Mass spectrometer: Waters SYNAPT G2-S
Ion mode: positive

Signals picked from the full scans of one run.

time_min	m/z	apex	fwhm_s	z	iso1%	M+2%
7.01	133.029	6.6e2	16	-	-	-
7.01	182.186	6.4e2	2	-	-	-
7.01	284.321	5.9e2	6	-	-	-
7.01	279.127	4.5e2	10	-	-	-
7.01	237.057	4.2e2	5	-	-	-
7.02	411.094	4.9e2	12	-	-	-
7.02	1022.258	5.9e2	7	-	-	-
7.02	459.457	3.8e2	2	-	-	-
7.03	1023.252	6.5e2	2	-	-	-
7.03	875.221	5.1e2	8	-	-	-
7.03	835.194	4.9e2	2	1	65	-
7.03	313.028	3.7e2	3	-	-	-
7.03	835.201	6.8e2	10	1	47	-
7.03	1055.249	6.3e2	2	-	-	-
7.03	983.217	3.9e2	2	-	-	-
7.04	834.208	7.3e2	1	-	-	-
7.04	909.217	6.0e2	3	-	-	-
7.04	875.232	3.8e2	3	-	-	-
7.05	948.253	3.9e2	7	-	-	-
7.05	982.225	6.3e2	2	-	-	-
7.05	113.004	6.1e2	2	-	-	-
7.05	297.138	5.4e2	6	-	-	-
7.06	265.042	8.2e2	6	-	-	-
7.06	948.240	6.3e2	8	-	-	-
7.06	515.516	4.6e2	2	-	-	-
7.07	1021.255	5.1e2	5	1	74	-
7.07	337.084	4.2e2	8	-	-	-
7.07	909.211	5.6e2	7	-	-	-
7.07	354.157	5.0e2	3	-	-	-
7.08	983.231	4.3e2	6	1	36	-
7.09	214.246	5.1e2	6	1	23	-
7.09	836.196	3.7e2	3	-	-	-
7.09	981.231	8.6e2	8	1	82	-
7.09	93.000	6.9e2	5	-	-	-
7.09	1024.255	6.2e2	2	-	-	-
7.09	1056.243	5.4e2	4	-	-	-
7.11	182.187	5.0e2	4	-	-	-
7.12	947.244	5.9e2	6	-	-	-
7.15	981.243	3.9e2	5	-	-	-
7.15	252.028	3.7e2	3	-	-	-
7.16	761.192	4.1e2	2	-	-	-
7.16	949.245	3.9e2	2	-	-	-
7.16	799.210	5.4e2	3	1	60	-
7.17	250.071	6.4e2	20	-	-	-
7.18	1021.252	5.6e2	2	-	-	-
7.19	908.206	5.9e2	6	-	-	-
7.19	687.176	5.1e2	2	-	-	-
7.20	1023.260	4.5e2	1	-	-	-
7.20	948.252	4.2e2	2	-	-	-
7.21	907.217	8.0e2	6	-	-	-
7.21	347.168	4.9e2	2	-	-	-
7.21	909.221	7.4e2	2	-	-	-
7.21	982.235	7.0e2	1	1	53	-
7.21	1023.251	5.2e2	3	-	-	-
7.21	427.066	4.5e2	1	-	-	-
7.21	163.039	4.0e2	1	-	-	-
7.22	305.293	8.0e2	3	-	-	-
7.22	980.232	6.8e2	7	-	-	-
7.22	906.223	4.7e2	1	-	-	-
7.22	262.054	3.9e2	9	-	-	-
7.22	832.191	5.7e2	1	-	-	-
7.22	947.250	4.0e2	2	-	-	-
7.23	1055.253	6.7e2	2	1	41	-
7.23	761.192	4.2e2	3	-	-	-
7.24	536.140	3.8e2	1	-	-	-
7.25	611.158	5.4e2	14	-	-	-
7.25	237.054	6.2e2	2	-	-	-
7.26	334.327	5.9e2	5	-	-	-
7.26	612.160	4.5e2	3	-	-	-
7.26	836.197	3.9e2	2	1	35	-
7.26	908.205	4.7e2	2	-	-	-
7.26	949.246	4.4e2	1	1	64	-
7.26	515.518	3.6e2	2	-	-	-
7.27	119.014	7.5e2	3	-	-	-
7.27	129.035	5.7e2	2	-	-	-
7.27	1055.245	5.0e2	7	-	-	-
7.27	536.141	5.0e2	1	-	-	-
7.27	983.225	3.9e2	2	1	54	-
7.29	361.085	4.9e2	2	-	-	-
7.29	471.074	4.8e2	3	-	-	-
7.31	949.242	4.2e2	5	-	-	-
7.35	1023.264	3.8e2	4	-	-	-
7.36	759.196	5.8e2	5	-	-	-
7.36	834.215	3.9e2	3	-	-	-
7.36	761.191	7.5e2	4	-	-	-
7.36	237.050	7.5e2	3	-	-	-
7.36	687.169	6.2e2	4	1	49	-
7.36	908.222	6.2e2	2	-	-	-
7.36	873.228	6.1e2	6	-	-	-
7.36	1054.242	4.5e2	7	-	-	-
7.36	1130.259	3.9e2	3	-	-	-
7.37	337.083	4.5e2	4	-	-	-
7.38	906.225	7.3e2	5	-	-	-
7.38	1055.254	5.2e2	3	-	-	-
7.38	163.038	5.0e2	16	-	-	-
7.38	983.228	4.2e2	3	-	-	-
7.38	948.241	6.4e2	7	-	-	-
7.39	217.044	4.3e2	3	-	-	-
7.39	536.139	4.1e2	1	-	-	-
7.39	1056.243	4.4e2	7	-	-	-
